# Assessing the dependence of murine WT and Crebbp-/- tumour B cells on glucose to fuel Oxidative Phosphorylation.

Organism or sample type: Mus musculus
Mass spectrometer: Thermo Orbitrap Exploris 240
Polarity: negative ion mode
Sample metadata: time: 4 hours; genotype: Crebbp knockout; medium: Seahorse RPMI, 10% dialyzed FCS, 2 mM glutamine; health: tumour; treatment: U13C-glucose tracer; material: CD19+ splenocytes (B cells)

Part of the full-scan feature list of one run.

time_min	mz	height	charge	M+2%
15.43	787.717	1.0e5	-	-
15.43	409.356	8.8e4	2	-
15.43	376.371	8.0e4	-	-
15.43	715.756	7.6e4	1	-
15.43	757.749	6.7e4	-	-
15.43	534.815	6.3e4	-	-
15.43	818.715	5.8e4	-	-
15.43	674.267	3.8e4	-	-
15.44	355.873	6.2e5	1	-
15.44	628.770	5.4e5	-	-
15.44	734.735	3.0e5	-	-
15.44	562.799	2.5e5	-	-
15.44	681.753	2.2e5	-	-
15.44	701.748	1.8e5	-	-
15.44	575.788	1.4e5	-	-
15.44	648.766	1.4e5	-	-
15.44	461.837	1.4e5	-	-
15.44	500.824	1.2e5	-	-
15.44	670.761	1.1e5	-	-
15.44	342.883	1.1e5	-	-
15.44	595.784	9.8e4	-	-
15.44	668.763	7.9e4	-	-
15.44	617.779	6.2e4	-	-
15.44	712.753	6.1e4	-	-
15.44	776.725	4.4e4	-	-
15.44	417.343	4.3e4	-	-
15.46	456.834	5.5e5	-	-
15.46	522.806	4.7e5	-	-
15.46	363.860	3.6e5	-	-
15.46	383.856	2.3e5	-	-
15.46	856.673	2.3e5	-	-
15.46	750.709	2.2e5	-	-
15.46	689.740	1.6e5	-	-
15.46	636.758	1.6e5	-	-
15.46	469.824	1.3e5	-	-
15.46	583.775	1.3e5	-	-
15.46	742.722	8.8e4	-	-
15.46	284.898	8.3e4	-	-
15.46	656.754	7.7e4	-	-
15.46	352.868	6.1e4	-	-
15.46	302.891	5.8e4	-	-
15.46	606.789	5.8e4	-	-
15.47	72.970	6.5e5	-	-
15.47	424.829	3.7e5	1	-
15.47	538.780	3.4e5	-	-
15.47	644.744	3.0e5	-	-
15.47	578.773	2.0e5	-	-
15.47	766.683	1.8e5	-	-
15.47	872.647	1.8e5	-	-
15.47	74.025	1.5e5	-	-
15.47	477.811	1.4e5	-	-
15.47	591.762	1.0e5	-	-
15.47	611.758	9.8e4	-	-
15.47	474.807	5.1e4	-	-
15.47	694.723	4.4e4	-	-
15.49	472.808	3.4e5	-	-
15.49	660.719	2.2e5	-	-
15.49	371.847	2.2e5	-	-
15.49	516.798	1.4e5	-	-
15.49	391.843	1.4e5	-	-
15.49	782.657	1.3e5	-	-
15.49	594.747	1.3e5	-	-
15.49	888.621	1.1e5	-	-
15.49	493.785	9.9e4	-	-
15.49	599.749	8.8e4	-	-
15.49	399.830	6.8e4	-	-
15.49	288.896	5.9e4	-	-
15.49	556.752	4.9e4	-	-
15.51	366.844	6.6e5	-	-
15.51	488.782	2.7e5	-	-
15.51	554.754	2.6e5	-	-
15.51	440.803	1.9e5	1	-
15.51	532.772	1.9e5	-	-
15.51	676.692	1.4e5	-	-
15.51	379.834	1.4e5	-	-
15.51	798.631	1.1e5	-	-
15.51	501.772	9.1e4	-	-
15.51	610.721	8.9e4	-	-
15.51	368.842	8.9e4	-	-
15.51	180.932	6.3e4	-	-
15.51	490.780	5.7e4	-	-
15.51	410.834	5.4e4	-	-
15.51	760.675	3.7e4	-	-
15.52	448.790	6.6e5	-	-
15.52	382.818	5.6e5	-	-
15.52	570.728	2.1e5	-	-
15.52	548.746	1.9e5	-	-
15.52	450.787	1.3e5	-	-
15.52	328.850	1.2e5	-	-
15.52	814.605	1.0e5	-	-
15.52	654.711	7.8e4	-	-
15.52	387.821	7.2e4	-	-
15.52	509.759	6.2e4	-	-
15.52	776.649	5.8e4	-	-
15.52	572.726	5.4e4	-	-
15.52	344.862	4.0e4	-	-
15.52	388.852	3.7e4	-	-
15.54	91.022	5.9e5	-	-
15.54	200.942	3.0e5	-	-
15.54	504.757	1.9e5	-	-
